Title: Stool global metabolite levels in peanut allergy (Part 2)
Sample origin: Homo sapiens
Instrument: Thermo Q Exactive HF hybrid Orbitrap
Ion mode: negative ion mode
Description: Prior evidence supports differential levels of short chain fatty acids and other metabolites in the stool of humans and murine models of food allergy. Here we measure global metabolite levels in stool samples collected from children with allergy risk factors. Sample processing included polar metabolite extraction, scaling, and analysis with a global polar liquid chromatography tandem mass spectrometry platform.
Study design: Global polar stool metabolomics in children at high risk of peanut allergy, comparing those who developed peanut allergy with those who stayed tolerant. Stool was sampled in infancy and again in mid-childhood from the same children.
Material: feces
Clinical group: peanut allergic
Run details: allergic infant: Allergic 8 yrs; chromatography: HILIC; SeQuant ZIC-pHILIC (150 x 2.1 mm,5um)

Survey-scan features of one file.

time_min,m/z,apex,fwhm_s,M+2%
8.17,335.062,1.7e5,32,-
8.17,116.071,1.7e5,17,-
8.17,293.103,1.6e5,13,-
8.17,508.218,1.2e5,13,-
8.17,121.045,9.5e4,13,-
8.17,245.140,8.2e4,25,-
8.17,270.110,8.1e4,32,-
8.17,176.002,6.3e4,15,-
8.17,285.109,6.2e4,45,-
8.17,258.098,6.1e4,21,-
8.17,260.114,4.5e4,34,-
8.17,446.203,4.5e4,8,-
8.17,225.076,4.4e4,18,-
8.20,130.060,3.2e5,12,-
8.20,301.070,2.9e5,15,-
8.20,301.263,1.8e5,13,-
8.20,119.034,1.7e5,15,-
8.20,148.010,1.6e5,17,-
8.20,247.082,1.3e5,53,-
8.20,214.072,1.1e5,45,-
8.20,275.077,1.1e5,45,-
8.20,274.093,1.0e5,23,-
8.20,101.023,9.8e4,34,-
8.20,211.072,9.6e4,24,-
8.20,143.058,9.6e4,17,-
8.20,145.049,9.2e4,18,-
8.20,489.233,8.1e4,7,-
8.20,181.050,8.0e4,13,-
8.20,190.072,7.8e4,29,-
8.20,307.103,7.5e4,56,-
8.20,170.045,4.8e4,15,-
8.20,331.103,4.8e4,10,-
8.20,162.055,4.6e4,9,-
8.20,127.057,4.4e4,10,-
8.20,213.051,4.3e4,10,-
8.23,173.056,2.5e5,15,-
8.23,364.161,2.5e5,17,-
8.23,603.339,2.1e5,12,-
8.23,125.035,2.0e5,41,-
8.23,309.119,1.2e5,18,-
8.23,291.108,7.4e4,24,-
8.23,197.045,7.0e4,15,-
8.23,284.125,6.4e4,26,-
8.23,129.091,5.9e4,24,-
8.23,228.087,5.8e4,20,-
8.23,323.148,5.4e4,12,-
8.23,182.045,5.2e4,34,-
8.23,174.040,5.2e4,12,-
8.23,312.109,4.8e4,15,-
8.23,299.929,4.4e4,9,-
8.25,301.259,2.9e5,15,-
8.25,166.054,2.4e5,51,-
8.25,255.099,2.3e5,15,-
8.25,301.074,2.1e5,18,-
8.25,90.970,8.9e4,24,-
8.25,177.076,6.9e4,16,-
8.25,170.056,6.1e4,13,-
8.25,286.093,5.6e4,37,-
8.25,439.209,5.3e4,9,-
8.25,180.066,5.1e4,16,-
8.25,154.062,5.1e4,23,-
8.25,157.061,4.9e4,8,-
8.25,230.075,4.8e4,13,-
8.28,260.077,2.1e5,13,-
8.28,148.075,1.7e5,13,-
8.28,114.547,1.3e5,17,-
8.28,150.111,1.2e5,15,-
8.28,176.056,1.1e5,40,-
8.28,225.064,9.3e4,13,-
8.28,386.146,6.4e4,15,-
8.28,122.024,6.0e4,13,-
8.28,203.134,4.7e4,16,-
8.31,245.066,2.0e5,34,-
8.31,305.088,1.8e5,88,-
8.31,175.061,1.6e5,18,-
8.31,189.033,1.6e5,21,-
8.31,256.082,1.4e5,31,-
8.31,189.076,1.2e5,30,-
8.31,259.072,8.6e4,13,-
8.31,553.251,7.8e4,16,-
8.31,256.094,7.4e4,18,-
8.31,267.099,6.3e4,31,-
8.31,216.099,5.9e4,15,-
8.31,201.088,5.6e4,31,-
8.31,102.055,5.1e4,21,-
8.31,271.130,5.0e4,34,-
8.31,130.050,4.9e4,6,-
8.31,199.061,4.7e4,14,-
8.33,217.108,3.1e5,14,-
8.33,259.130,2.5e5,31,-
8.33,287.077,2.4e5,29,-
8.33,228.099,2.3e5,27,-
8.33,293.115,1.3e5,24,-
8.33,281.078,1.0e5,18,-
8.33,436.193,9.0e4,16,-
8.33,307.166,6.1e4,13,-
8.33,509.224,5.9e4,13,-
8.33,271.094,5.7e4,18,-
8.33,171.102,5.4e4,26,-
8.33,347.098,5.3e4,14,-
8.33,260.125,4.4e4,11,-
8.33,117.055,4.4e4,32,-
8.36,139.051,8.5e4,16,-
8.36,129.055,7.7e4,21,-
8.36,249.098,7.6e4,17,-
8.36,522.256,7.1e4,16,-
8.36,135.066,6.4e4,10,-
8.36,174.985,5.4e4,43,-
8.36,253.083,5.0e4,11,-
8.36,409.223,4.7e4,21,-
8.36,257.114,4.5e4,40,-
8.39,175.024,1.7e5,11,-
8.39,239.140,1.1e5,23,-
8.39,201.124,8.8e4,14,-
8.39,147.066,8.8e4,14,-
8.39,114.547,6.9e4,13,-
8.39,115.039,6.7e4,26,-
8.39,227.067,6.2e4,14,-
8.39,314.073,4.9e4,35,-
8.41,115.076,1.5e5,6,-
8.41,241.043,1.2e5,16,-
8.41,276.109,1.2e5,21,-
8.41,174.077,1.1e5,26,-
8.41,121.029,1.0e5,33,-
8.41,155.045,1.0e5,14,-
8.41,85.028,9.1e4,21,-
8.41,428.140,6.3e4,14,-
8.41,108.049,5.8e4,13,-
8.41,135.045,5.6e4,22,-
8.44,434.178,2.8e5,16,-
8.44,131.034,2.1e5,25,-
8.44,100.039,2.1e5,23,-
8.44,189.088,1.8e5,20,-
8.44,265.093,1.5e5,75,-
8.44,241.072,1.3e5,19,-
8.44,275.150,7.9e4,11,-
8.44,95.979,7.3e4,21,-
8.44,257.067,6.9e4,49,-
8.44,268.119,6.4e4,11,-
8.44,379.136,5.9e4,8,-
8.44,361.114,5.6e4,23,-
8.44,483.223,5.3e4,11,-
8.44,122.024,5.2e4,14,-
8.44,197.081,5.1e4,16,-
8.44,209.012,5.0e4,14,-
8.44,263.090,4.6e4,14,-
8.44,252.099,4.5e4,6,-
8.44,184.025,4.5e4,9,-
8.47,171.066,3.1e5,15,-
8.47,304.104,2.8e5,16,-
8.47,101.023,2.3e5,20,-
8.47,113.024,1.9e5,28,-
8.47,201.051,1.9e5,16,-
8.47,288.066,1.0e5,22,-
8.47,453.199,9.7e4,14,-
8.47,253.072,9.3e4,23,-
8.47,171.041,8.2e4,14,-
8.47,350.109,8.0e4,17,-
8.47,193.035,7.9e4,22,-
8.47,359.085,6.7e4,8,-
8.47,215.067,6.5e4,20,-
8.47,80.011,6.1e4,25,-
8.47,137.070,5.8e4,11,-
8.47,160.061,5.2e4,20,-
8.47,257.103,4.4e4,14,-
8.49,71.013,2.7e5,23,-
8.49,251.092,1.9e5,15,-
8.49,241.039,1.7e5,11,-
8.49,115.075,1.4e5,11,-
8.49,393.141,1.3e5,12,-
8.49,142.050,7.1e4,14,-
8.49,226.047,6.6e4,11,-
8.49,120.025,6.0e4,13,-
8.49,237.062,5.3e4,18,-
8.49,92.020,4.7e4,17,-
8.52,289.093,2.5e5,25,-
8.52,367.056,1.9e5,14,-
8.52,113.035,1.4e5,12,-
8.52,188.056,1.3e5,25,-
8.52,137.060,9.3e4,18,-
8.52,310.079,8.9e4,12,-
8.52,151.467,8.2e4,12,-
8.52,128.035,8.0e4,17,-
8.52,316.151,7.7e4,12,-
8.52,261.061,7.6e4,28,-
8.52,170.094,6.9e4,10,-
8.52,222.070,5.6e4,25,-
8.52,117.018,4.7e4,9,-
8.52,462.198,4.7e4,10,-
8.54,309.059,3.1e5,12,-
8.54,101.023,2.4e5,15,-
8.54,263.077,1.5e5,70,-
8.54,96.969,8.4e4,52,-
8.54,294.119,5.9e4,33,-
8.54,90.027,5.6e4,25,-
8.54,193.035,5.1e4,12,-
8.54,140.034,4.7e4,15,-
8.57,91.039,1.8e5,17,-
8.57,131.071,1.6e5,58,-
8.57,378.115,8.9e4,12,-
